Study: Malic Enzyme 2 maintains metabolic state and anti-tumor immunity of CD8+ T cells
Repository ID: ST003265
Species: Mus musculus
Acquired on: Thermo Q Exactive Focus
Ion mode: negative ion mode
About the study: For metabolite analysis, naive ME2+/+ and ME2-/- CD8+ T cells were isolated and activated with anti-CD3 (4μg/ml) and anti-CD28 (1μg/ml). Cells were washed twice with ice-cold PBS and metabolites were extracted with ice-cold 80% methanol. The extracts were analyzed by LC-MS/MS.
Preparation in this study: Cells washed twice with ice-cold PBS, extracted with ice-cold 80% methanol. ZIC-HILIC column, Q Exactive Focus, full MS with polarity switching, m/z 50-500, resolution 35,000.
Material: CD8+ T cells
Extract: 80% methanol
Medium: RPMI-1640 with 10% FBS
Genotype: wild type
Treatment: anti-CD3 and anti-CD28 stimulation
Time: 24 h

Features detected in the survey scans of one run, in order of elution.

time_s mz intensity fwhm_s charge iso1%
258 109.041 1.3e5 21 - -
261 325.185 4.1e5 264 - -
261 790.541 1.8e5 22 1 53
262 722.515 3.1e5 26 1 56
262 748.531 1.3e5 21 - -
266 762.510 1.8e5 22 1 53
266 279.927 1.3e5 168 - -
267 106.041 7.7e5 5 - -
267 738.509 2.7e5 26 1 54
268 764.525 2.7e5 24 1 52
269 750.546 1.3e5 21 - -
270 70.946 1.9e6 36 - -
273 892.565 2.4e5 15 1 59
274 916.609 1.3e5 14 - -
277 866.551 2.4e5 13 1 66
278 869.570 2.6e5 14 - -
278 892.609 2.0e5 15 1 59
281 868.567 4.4e5 13 - -
281 828.570 2.7e5 14 - -
281 845.549 1.8e5 12 - -
281 852.614 1.4e5 11 1 53
282 842.550 1.5e6 15 1 54
282 866.593 7.5e5 14 1 55
282 840.534 5.6e5 15 1 56
282 870.581 2.1e5 18 - -
282 839.247 1.5e5 12 2 73
282 894.624 1.3e5 16 1 66
284 868.609 7.2e5 16 - -
284 864.578 2.7e5 14 1 57
284 847.564 2.5e5 16 1 34
284 792.556 1.5e5 37 1 75
284 829.574 1.4e5 16 - -
284 794.572 1.3e5 14 1 65
285 844.566 1.3e6 17 1 47
285 802.554 3.0e5 15 1 58
285 871.586 1.3e5 16 - -
286 106.041 6.6e5 4 - -
287 766.541 5.5e5 38 1 57
288 840.578 1.6e6 14 1 54
288 869.612 3.4e5 15 1 28
